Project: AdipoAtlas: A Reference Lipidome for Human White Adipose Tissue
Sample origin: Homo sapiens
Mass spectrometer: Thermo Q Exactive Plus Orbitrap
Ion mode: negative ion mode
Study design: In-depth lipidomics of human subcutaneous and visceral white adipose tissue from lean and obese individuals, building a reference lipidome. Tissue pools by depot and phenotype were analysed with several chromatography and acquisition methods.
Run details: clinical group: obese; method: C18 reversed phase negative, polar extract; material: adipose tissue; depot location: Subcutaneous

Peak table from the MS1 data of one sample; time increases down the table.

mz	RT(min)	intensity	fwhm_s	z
605.888	0.97	8.4e4	5	-
356.846	0.97	8.4e4	4	-
558.811	0.97	8.2e4	7	-
424.834	0.97	8.1e4	4	-
391.897	0.97	8.1e4	4	-
1054.780	0.97	7.9e4	9	-
885.810	0.97	7.9e4	4	-
778.815	0.97	7.8e4	4	-
628.795	0.97	7.5e4	6	-
232.897	0.97	7.4e4	5	-
719.858	0.97	7.2e4	12	-
140.968	0.97	6.8e4	4	-
846.803	0.97	6.7e4	4	-
255.922	0.97	6.5e4	5	-
220.871	0.97	6.3e4	4	-
182.810	0.97	6.2e4	9	-
335.061	0.97	5.8e4	6	-
842.786	0.97	5.8e4	8	-
422.836	0.97	5.7e4	3	-
793.863	0.97	5.6e4	11	-
368.872	0.97	5.6e4	3	-
268.753	0.97	5.6e4	6	-
788.845	0.97	5.6e4	8	-
762.773	0.97	5.5e4	5	-
811.810	0.97	5.3e4	8	1
103.976	0.97	5.2e4	6	-
318.737	0.97	5.0e4	4	-
709.829	0.97	5.0e4	4	-
132.049	0.97	4.8e4	9	-
744.821	0.97	4.8e4	8	-
325.906	0.97	4.8e4	5	-
290.855	0.97	4.8e4	4	-
595.859	0.97	4.6e4	6	-
458.868	0.97	4.5e4	7	-
1011.756	0.97	4.3e4	4	-
124.007	0.97	4.1e4	5	-
101.981	0.97	3.6e4	5	-
342.873	0.97	3.6e4	8	-
663.846	0.97	3.3e4	5	-
981.777	0.97	3.3e4	5	-
146.906	0.98	1.5e5	5	-
468.896	0.98	1.4e5	9	-
918.806	0.98	1.4e5	11	-
271.006	0.98	1.1e5	8	-
243.062	0.98	9.7e4	8	-
748.837	0.98	7.9e4	8	-
459.884	0.98	7.4e4	4	-
749.836	0.98	6.5e4	7	-
777.816	0.98	6.2e4	7	-
673.875	0.98	5.4e4	7	-
436.859	0.98	5.1e4	4	-
218.874	0.98	5.0e4	4	-
163.088	0.98	4.7e4	7	-
754.850	0.98	4.6e4	9	-
662.830	0.98	4.2e4	12	-
339.152	0.98	4.1e4	10	-
390.880	0.98	4.0e4	5	-
1020.786	0.98	3.6e4	4	-
890.826	0.98	3.6e4	5	-
806.796	0.98	3.5e4	5	-
924.321	0.98	3.4e4	5	-
113.989	0.98	9.9e5	8	-
850.818	0.98	2.2e5	10	-
706.812	0.98	1.3e5	8	-
332.922	0.98	1.1e5	6	-
400.909	0.98	1.1e5	5	-
604.872	0.98	1.1e5	13	-
316.739	0.98	9.4e4	5	-
986.793	0.98	9.3e4	11	1
174.898	0.98	9.2e4	9	-
560.808	0.98	7.7e4	3	-
159.869	0.98	6.3e4	8	-
594.843	0.98	6.2e4	5	-
743.823	0.98	6.1e4	4	-
198.075	0.98	5.6e4	7	-
978.761	0.98	5.6e4	7	-
247.810	0.98	5.4e4	5	-
910.774	0.98	5.4e4	8	-
1122.767	0.98	5.4e4	9	-
1132.796	0.98	5.3e4	9	-
380.956	0.98	5.2e4	6	-
124.991	0.98	5.2e4	7	-
690.880	0.98	5.0e4	10	-
166.964	0.98	4.7e4	3	-
162.912	0.98	4.7e4	4	-
295.126	0.98	4.3e4	11	-
196.023	0.98	4.3e4	8	-
225.061	0.98	3.8e4	8	-
322.893	0.98	3.4e4	5	-
135.031	0.99	9.6e5	10	1
100.933	0.99	9.1e5	16	-
109.006	0.99	7.3e5	8	-
724.872	0.99	5.3e5	12	1
155.874	0.99	4.5e5	8	-
207.087	0.99	2.2e5	10	-
860.847	0.99	2.1e5	13	1
176.993	0.99	2.0e5	7	-
251.114	0.99	1.9e5	9	-
203.019	0.99	1.8e5	8	-
295.140	0.99	1.6e5	10	-
163.061	0.99	1.2e5	10	-
536.884	0.99	1.1e5	14	-
212.963	0.99	1.1e5	15	-
248.953	0.99	1.0e5	5	-
146.983	0.99	8.8e4	7	-
198.049	0.99	8.8e4	7	-
383.192	0.99	8.5e4	10	-
197.043	0.99	8.4e4	5	-
816.825	0.99	8.2e4	8	1
264.934	0.99	8.2e4	3	-
275.075	0.99	8.0e4	6	-
151.026	0.99	7.9e4	11	-
319.101	0.99	7.9e4	5	-
226.963	0.99	7.8e4	10	-
213.964	0.99	7.3e4	7	-
526.855	0.99	6.4e4	6	-
1025.801	0.99	6.4e4	5	-
316.958	0.99	6.1e4	5	-
852.815	0.99	5.7e4	12	-
231.048	0.99	5.7e4	6	-
244.981	0.99	5.7e4	3	-
1044.750	0.99	5.2e4	7	-
374.221	0.99	5.0e4	10	-
920.804	0.99	4.7e4	11	-
427.218	0.99	4.6e4	9	-
487.306	0.99	4.5e4	11	-
719.370	0.99	3.7e4	5	-
134.047	0.99	3.6e4	10	-
212.882	0.99	3.5e4	7	-
730.817	0.99	3.5e4	7	-
792.860	1.00	3.3e5	13	-
229.941	1.00	1.7e5	10	-
753.851	1.00	1.2e5	10	-
111.020	1.00	1.2e5	10	-
128.035	1.00	1.2e5	10	-
339.166	1.00	1.1e5	6	-
787.845	1.00	1.1e5	10	-
204.124	1.00	1.1e5	12	-
889.826	1.00	1.0e5	6	-
280.951	1.00	9.2e4	7	-
826.854	1.00	7.6e4	10	-
312.968	1.00	6.3e4	6	-
195.066	1.00	5.4e4	15	-
232.059	1.00	5.3e4	7	-
685.864	1.00	5.2e4	7	-
163.043	1.00	5.0e4	5	-
232.929	1.00	4.9e4	11	-
196.011	1.00	4.9e4	9	-
315.032	1.00	4.8e4	10	-
952.798	1.00	3.9e4	6	-
145.031	1.00	3.8e4	9	-
168.989	1.00	3.7e4	9	-
383.178	1.00	3.6e4	11	-
350.945	1.00	3.6e4	13	-
497.334	1.00	3.4e4	13	-
890.328	1.00	3.3e4	3	-
114.936	1.00	3.1e4	16	-
264.035	1.00	3.1e4	9	-
171.027	1.01	1.1e5	8	-
226.995	1.01	9.7e4	10	-
119.035	1.01	8.7e4	9	-
210.884	1.01	7.1e4	9	-
322.903	1.01	7.1e4	8	-
128.959	1.01	6.3e4	9	-
884.812	1.01	6.1e4	9	-
1190.754	1.01	5.3e4	9	-
211.018	1.01	5.3e4	10	-
185.043	1.01	5.2e4	11	-
953.798	1.01	3.9e4	7	-
142.925	1.01	3.6e4	19	-
186.931	1.01	3.5e4	10	-
179.057	1.02	7.2e5	10	1
276.956	1.02	5.5e5	7	-
928.835	1.02	1.3e5	13	-
247.045	1.02	1.2e5	10	-
996.822	1.02	1.1e5	10	-
962.829	1.02	4.9e4	5	-
248.968	1.02	4.6e4	5	-
187.022	1.02	4.6e4	8	-
363.127	1.02	4.4e4	8	-
121.008	1.02	3.5e4	3	-
157.012	1.03	6.9e5	11	-
278.954	1.03	3.3e5	7	-
246.950	1.03	9.1e4	10	-
855.833	1.03	7.8e4	10	-
130.087	1.03	6.6e4	10	-
923.820	1.03	6.4e4	11	-
957.813	1.03	6.0e4	7	1
142.996	1.03	5.6e4	8	-
919.806	1.03	5.0e4	10	-
253.069	1.03	4.0e4	13	-
187.061	1.03	3.2e4	9	-
282.958	1.03	3.1e4	4	-
174.899	1.04	1.0e5	8	-
138.913	1.04	7.8e4	10	-
894.841	1.04	5.7e4	9	-
169.050	1.04	5.6e4	20	-
183.027	1.04	4.7e4	9	-
991.807	1.04	4.0e4	11	-
822.839	1.04	3.3e4	9	-
111.045	1.04	3.8e4	21	-
1200.783	1.04	3.4e4	5	-
224.999	1.05	8.1e4	12	-
444.094	1.05	4.3e4	7	-
320.905	1.05	3.5e4	6	-
125.900	1.05	3.4e4	4	-
140.911	1.05	3.4e4	5	-
214.960	1.06	6.6e4	15	-
176.896	1.06	4.9e4	10	-
421.044	1.06	3.1e4	5	-
172.900	1.07	3.0e5	11	-
164.071	1.07	1.2e5	12	-
105.017	1.07	6.2e4	7	-
150.056	1.07	6.0e4	12	-
245.103	1.07	3.1e4	9	-
160.935	1.08	3.6e5	20	-
112.988	1.08	1.3e5	4	-
758.866	1.08	7.7e4	11	-
1064.809	1.08	6.4e4	11	-
213.038	1.08	4.7e4	9	-
740.846	1.08	4.5e4	14	-
189.077	1.08	4.5e4	11	-
138.940	1.08	3.3e4	11	-
213.015	1.09	3.0e5	9	-
241.069	1.09	1.3e5	10	-
402.178	1.09	8.8e4	13	-
189.057	1.09	7.1e4	6	-
215.054	1.09	5.9e4	10	-
346.196	1.09	5.0e4	12	-
174.002	1.09	4.5e4	13	-
153.056	1.09	4.4e4	25	-
133.051	1.09	3.8e4	10	-
173.082	1.10	7.4e5	12	1
260.069	1.10	1.3e5	10	-
215.092	1.10	1.0e5	13	-
159.939	1.10	1.0e5	17	-
274.962	1.10	8.6e4	14	-
672.859	1.10	6.4e4	14	-
201.077	1.10	6.3e4	13	-
700.911	1.10	5.8e4	7	-
384.250	1.10	5.7e4	11	-
271.166	1.10	4.7e4	10	-
126.031	1.10	4.4e4	11	-
257.103	1.10	4.4e4	10	-
154.062	1.10	3.3e4	16	-
147.066	1.11	2.3e5	12	-
103.040	1.11	1.6e5	15	-
115.021	1.11	1.4e5	9	-
145.050	1.11	1.2e5	16	-
156.981	1.11	7.7e4	10	-
131.061	1.11	6.6e4	9	-
306.880	1.11	5.4e4	7	-
203.092	1.11	5.2e4	12	-
161.936	1.11	4.9e4	16	-
206.082	1.11	4.8e4	14	-
158.082	1.11	4.7e4	14	-
160.974	1.11	4.5e4	18	-
259.073	1.11	4.5e4	7	-
808.834	1.11	3.9e4	6	-
143.933	1.11	3.8e4	13	-
352.868	1.11	3.3e4	8	-
486.920	1.11	3.2e4	7	-
171.947	1.11	1.9e5	13	-
405.020	1.11	1.2e5	5	1
428.961	1.11	1.2e5	9	-
161.082	1.11	1.2e5	11	-
496.949	1.11	1.2e5	8	-
632.924	1.11	8.8e4	8	-
127.076	1.11	4.3e4	24	-
768.899	1.11	3.9e4	8	-
216.062	1.11	3.6e4	11	-
304.881	1.11	3.5e4	6	-
149.024	1.11	3.3e4	10	-
256.004	1.11	3.1e4	10	-
196.025	1.12	4.2e5	7	1
185.082	1.12	2.2e5	19	-
360.974	1.12	1.5e5	13	-
159.975	1.12	1.4e5	23	-
564.936	1.12	1.0e5	9	-
286.135	1.12	6.2e4	12	-
255.085	1.12	5.8e4	13	-
229.108	1.12	5.6e4	15	-
138.056	1.12	5.0e4	12	-
292.987	1.13	1.5e5	13	-
125.061	1.13	5.1e4	12	-
114.024	1.13	3.7e4	8	-
786.843	1.13	3.4e4	7	-
143.071	1.14	2.7e5	17	1
117.056	1.14	2.4e5	16	-
183.066	1.14	6.6e4	15	-
183.005	1.14	5.1e4	12	-
113.061	1.14	4.5e4	19	-
260.932	1.15	8.2e5	11	1
155.071	1.15	8.7e4	19	-
236.078	1.15	8.0e4	11	-
666.841	1.15	5.5e4	9	-
187.978	1.15	3.1e4	9	-
264.927	1.16	1.2e5	9	-
582.881	1.16	1.1e5	9	-
213.113	1.16	9.8e4	13	-
217.108	1.16	8.9e4	15	-
135.045	1.16	6.8e4	12	-
172.098	1.16	5.6e4	11	-
188.111	1.16	4.5e4	10	-
179.071	1.16	4.2e4	12	-
193.090	1.16	4.2e4	9	-
227.092	1.16	3.7e4	10	-
325.059	1.17	7.2e5	7	1
187.097	1.17	6.1e5	11	1
388.996	1.17	5.4e5	7	1
394.891	1.17	4.5e5	11	-
137.024	1.17	1.8e5	14	-
514.893	1.17	1.5e5	10	-
199.097	1.17	1.4e5	14	-
180.016	1.17	1.2e5	9	-
207.060	1.17	1.1e5	9	-
362.941	1.17	1.0e5	9	-
167.071	1.17	8.8e4	12	-
650.868	1.17	8.4e4	8	-
530.866	1.17	8.0e4	10	-
144.045	1.17	8.0e4	10	-
243.124	1.17	7.8e4	13	-
197.082	1.17	6.2e4	17	-
262.959	1.17	5.3e4	10	-
245.956	1.17	4.9e4	8	-
734.828	1.17	4.5e4	8	-
220.101	1.17	3.9e4	13	-
450.918	1.17	3.7e4	6	-
219.124	1.17	3.2e4	9	-
163.033	1.17	7.2e5	9	1
121.029	1.17	6.5e5	18	-
198.041	1.17	1.2e5	12	-
462.878	1.17	1.1e5	10	-
598.853	1.17	7.1e4	8	-
199.059	1.17	7.0e4	10	-
220.055	1.17	6.2e4	9	-
222.985	1.17	6.1e4	13	-
407.207	1.17	5.6e4	9	-
718.856	1.17	4.4e4	8	-
186.077	1.17	4.0e4	11	-
193.087	1.17	3.6e4	11	-
259.119	1.17	3.6e4	15	-
384.862	1.18	8.4e4	12	-
257.139	1.18	5.4e4	17	-
177.049	1.18	4.8e4	9	-
132.075	1.18	4.6e4	10	-
151.040	1.19	1.3e5	14	-
390.892	1.19	3.4e4	9	-
386.981	1.20	8.7e4	9	-
396.891	1.20	6.0e4	12	-
131.071	1.21	5.8e5	11	-
175.097	1.21	1.6e5	10	-
226.971	1.21	1.5e5	10	-
270.961	1.21	9.4e4	10	-
228.969	1.21	6.4e4	9	-
181.087	1.21	5.1e4	12	-
365.888	1.21	5.0e4	16	-
316.874	1.21	4.5e4	30	-
382.068	1.21	4.1e4	10	-
342.873	1.21	3.2e4	14	-
204.993	1.21	3.1e4	12	-
219.060	1.22	4.8e4	10	-
208.073	1.22	4.5e4	10	-
272.959	1.22	4.3e4	10	-
252.073	1.22	3.9e4	9	-
112.999	1.23	6.1e4	357	-
231.124	1.23	5.7e4	13	-
168.030	1.23	4.9e4	13	-
176.979	1.23	4.9e4	13	-
245.139	1.23	4.8e4	13	-
157.087	1.23	2.2e5	17	-
249.978	1.23	1.5e5	233	-
189.113	1.23	1.5e5	11	-
165.068	1.23	1.1e5	13	-
424.955	1.23	9.1e4	10	-
241.145	1.23	5.5e4	31	-
422.957	1.24	1.3e5	8	-
241.108	1.24	3.8e4	15	-
201.113	1.25	1.9e5	14	1
259.924	1.25	3.9e4	10	-
183.103	1.26	2.0e5	11	1
209.039	1.26	1.5e5	10	-
213.074	1.26	1.3e5	9	-
225.113	1.26	6.8e4	13	-
209.095	1.26	5.9e4	15	-
239.129	1.26	5.2e4	13	-
193.050	1.26	5.1e4	11	-
360.828	1.26	5.0e4	8	-
189.017	1.26	4.9e4	10	-
228.160	1.26	4.6e4	8	-
203.129	1.26	4.6e4	17	-
138.020	1.27	5.3e5	11	-
228.010	1.27	5.3e4	8	-
122.033	1.27	5.2e4	18	-
358.831	1.27	4.4e4	8	-
369.174	1.27	3.6e4	10	-
179.035	1.27	3.5e4	11	-
209.085	1.28	4.1e4	8	-
160.106	1.28	3.3e4	21	-
227.129	1.30	7.4e4	19	-
